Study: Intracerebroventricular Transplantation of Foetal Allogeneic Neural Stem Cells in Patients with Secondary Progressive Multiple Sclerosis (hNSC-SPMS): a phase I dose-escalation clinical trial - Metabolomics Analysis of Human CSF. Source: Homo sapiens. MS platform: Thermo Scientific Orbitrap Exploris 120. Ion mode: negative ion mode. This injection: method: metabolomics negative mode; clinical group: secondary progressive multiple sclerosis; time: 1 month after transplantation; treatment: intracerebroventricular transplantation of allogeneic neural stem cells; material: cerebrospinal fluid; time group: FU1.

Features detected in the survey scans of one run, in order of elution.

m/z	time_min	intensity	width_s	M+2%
343.0524	2.08	2.4e5	1	-
381.1954	2.08	1.4e5	2	-
173.8290	2.08	8.7e4	4	-
191.1078	2.08	8.4e4	4	-
435.2783	2.08	8.3e4	4	-
339.1814	2.08	7.5e4	3	-
251.1654	2.08	7.0e4	2	-
325.1657	2.08	6.3e4	5	-
255.0546	2.09	1.1e6	1	-
213.1496	2.09	7.0e5	2	-
245.8450	2.09	5.4e5	5	-
271.1915	2.09	5.3e5	1	-
167.8367	2.09	4.6e5	4	-
377.2904	2.09	4.0e5	6	-
215.0514	2.09	2.8e5	1	-
249.8406	2.09	2.5e5	5	-
352.2017	2.09	2.2e5	5	-
138.8602	2.09	1.5e5	7	-
429.0505	2.09	1.3e5	2	-
820.5628	2.09	1.2e5	5	-
174.8872	2.09	1.2e5	5	-
729.1414	2.09	1.2e5	5	-
248.0800	2.09	1.1e5	7	-
211.1272	2.09	1.0e5	5	-
469.2922	2.09	9.2e4	5	-
256.8463	2.09	8.4e4	8	-
219.1027	2.09	8.4e4	8	-
122.9513	2.09	7.7e4	9	-
870.6231	2.09	6.5e4	2	-
489.1470	2.09	6.4e4	4	-
283.2643	2.09	7.3e5	12	-
301.0058	2.09	6.9e5	1	-
357.2283	2.09	2.9e5	3	-
114.9341	2.09	2.8e5	17	-
362.0621	2.09	2.5e5	1	-
366.1677	2.09	2.3e5	6	-
363.0602	2.09	1.9e5	1	-
216.8538	2.09	1.8e5	3	-
302.0053	2.09	1.6e5	2	-
155.1078	2.09	1.2e5	2	-
421.0299	2.09	1.2e5	2	-
147.9588	2.09	1.2e5	10	-
282.9952	2.09	1.0e5	4	-
844.6624	2.09	8.6e4	7	-
594.1228	2.09	8.1e4	11	-
327.2179	2.09	6.9e4	2	-
185.0819	2.09	6.8e4	2	-
375.0787	2.10	3.2e5	1	-
366.2683	2.10	2.6e5	2	-
454.2744	2.10	2.4e5	4	-
205.0870	2.10	1.8e5	2	-
171.8319	2.10	1.4e5	1	-
392.3173	2.10	1.4e5	3	-
161.9136	2.10	1.0e5	3	-
426.1870	2.10	1.0e5	7	-
368.2189	2.10	8.7e4	6	-
287.9944	2.10	7.0e4	1	-
407.2655	2.10	6.0e5	6	-
392.3094	2.10	3.4e5	5	-
343.1709	2.10	3.0e5	5	-
65.0145	2.10	3.0e5	2	-
917.4794	2.10	2.6e5	1	-
520.3938	2.10	2.4e5	2	-
820.6074	2.10	2.4e5	7	-
449.2947	2.10	2.2e5	2	-
596.1020	2.10	2.2e5	2	-
179.0714	2.10	2.0e5	1	-
803.1968	2.10	1.6e5	6	-
831.5952	2.10	1.6e5	6	-
473.3852	2.10	1.4e5	4	-
744.1398	2.10	1.3e5	2	-
112.9225	2.10	1.3e5	8	-
670.1213	2.10	1.2e5	2	-
100.9049	2.10	1.0e5	4	-
361.2780	2.10	1.0e5	5	-
201.9574	2.10	9.9e4	3	-
378.2938	2.10	9.8e4	5	-
405.2675	2.10	9.3e4	6	-
893.1562	2.10	9.2e4	3	-
315.2541	2.10	9.2e4	2	-
730.1417	2.10	8.6e4	4	-
497.1675	2.10	7.4e4	3	-
587.3392	2.10	6.9e4	3	-
389.2921	2.10	9.3e5	11	-
377.0580	2.10	8.1e5	1	-
306.2014	2.10	6.0e5	6	-
352.2065	2.10	4.8e5	6	-
417.3406	2.10	4.5e5	5	-
411.1697	2.10	4.4e5	7	-
335.1173	2.10	3.9e5	1	-
403.2886	2.10	3.6e5	6	-
672.1004	2.10	3.3e5	2	-
357.1227	2.10	3.2e5	2	-
443.1959	2.10	3.0e5	8	-
177.0921	2.10	2.1e5	3	-
509.3620	2.10	2.0e5	4	-
597.0990	2.10	1.8e5	2	-
793.5793	2.10	1.6e5	7	-
193.0870	2.10	1.6e5	1	-
467.2323	2.10	1.6e5	4	-
465.3076	2.10	1.6e5	2	-
357.2467	2.10	1.5e5	2	-
669.1206	2.10	1.5e5	5	-
418.3255	2.10	1.4e5	7	-
674.0974	2.10	1.2e5	3	-
446.2419	2.10	8.8e4	2	-
611.3837	2.10	8.0e4	4	-
821.5665	2.10	7.2e4	5	-
443.2421	2.11	8.9e5	5	-
167.8367	2.11	4.3e5	1	-
277.0333	2.12	1.4e6	2	-
127.0013	2.12	9.8e5	4	-
845.6105	2.12	7.6e5	8	-
361.0633	2.12	1.2e6	2	-
301.0058	2.12	1.2e6	2	-
351.0343	2.12	1.0e6	2	-
387.0972	2.12	9.5e5	2	-
93.0190	2.12	9.2e5	2	-
242.0381	2.12	9.0e5	1	-
443.1415	2.12	8.4e5	9	-
353.0312	2.12	6.7e5	2	-
80.9169	2.13	5.9e5	29	-
286.0645	2.13	1.2e6	2	-
287.0621	2.13	7.3e5	2	-
359.0476	2.14	1.3e6	1	-
844.6072	2.14	1.3e6	8	-
195.1390	2.14	4.5e5	1	-
245.8451	2.14	3.3e5	2	-
180.0666	2.14	3.0e5	1	-
156.9124	2.14	2.3e5	2	-
871.6902	2.14	1.7e5	7	-
263.0597	2.14	1.0e6	1	-
169.8338	2.14	3.4e5	4	-
329.2883	2.14	3.2e5	7	-
247.8428	2.14	2.9e5	4	-
530.0495	2.15	6.8e5	1	-
450.0426	2.15	3.8e5	1	-
358.0128	2.15	3.3e5	1	-
465.0745	2.15	1.9e5	1	-
335.1173	2.15	1.8e5	3	-
510.3643	2.15	1.3e5	1	-
438.0198	2.15	1.2e5	1	-
357.0138	2.15	1.2e6	2	-
672.1001	2.15	1.1e6	4	-
411.1696	2.15	6.9e5	8	-
371.1382	2.15	5.1e5	6	-
411.0012	2.15	4.0e5	2	-
203.1077	2.15	3.9e5	1	-
520.3935	2.15	3.8e5	4	-
743.1391	2.15	3.5e5	7	-
501.0513	2.15	3.4e5	2	-
792.5759	2.15	3.4e5	5	-
313.2022	2.15	2.5e5	2	-
359.0107	2.15	2.0e5	2	-
803.1965	2.15	1.7e5	5	-
617.4822	2.15	1.4e5	1	-
701.5939	2.15	1.3e5	2	-
675.0961	2.15	1.2e5	2	-
597.0986	2.16	8.6e5	5	-
357.1226	2.16	2.8e5	4	-
426.3588	2.16	2.3e5	4	-
459.2601	2.16	1.7e5	1	-
179.0561	2.16	1.4e5	2	-
507.0293	2.16	1.4e5	1	-
461.1161	2.16	6.3e5	8	-
383.1747	2.16	6.1e5	6	-
467.2322	2.16	4.8e5	1	-
391.2889	2.16	2.6e5	7	-
847.6255	2.16	1.9e5	6	-
182.9549	2.16	1.4e5	6	-
149.0096	2.17	1.0e6	1	-
409.1903	2.17	6.2e5	1	-
277.0334	2.17	5.9e5	1	-
207.1390	2.17	5.9e5	1	-
168.0197	2.17	5.0e5	2	-
469.2827	2.17	3.8e5	11	-
455.2141	2.17	3.3e5	2	-
311.2230	2.17	2.7e5	1	-
495.2997	2.17	2.4e5	1	-
799.1247	2.17	2.2e5	2	-
359.2623	2.17	2.0e5	5	-
357.0503	2.17	1.9e5	2	-
142.0203	2.17	1.9e5	2	-
347.0939	2.17	1.8e5	4	-
129.0558	2.17	1.6e5	7	-
528.0708	2.17	1.5e5	2	-
797.1265	2.17	1.5e5	4	-
326.1875	2.17	1.3e5	2	-
412.1712	2.17	1.2e5	6	-
160.0378	2.17	1.0e5	3	-
146.0347	2.17	9.9e4	2	-
169.0170	2.17	3.4e5	2	-
521.1371	2.17	3.0e5	4	-
149.0608	2.17	1.6e5	7	-
367.1676	2.17	1.4e5	1	-
348.2032	2.17	1.3e5	6	-
225.1108	2.18	2.7e5	2	-
744.1402	2.18	2.3e5	5	-
237.0439	2.18	2.1e5	1	-
241.2173	2.18	2.0e5	6	-
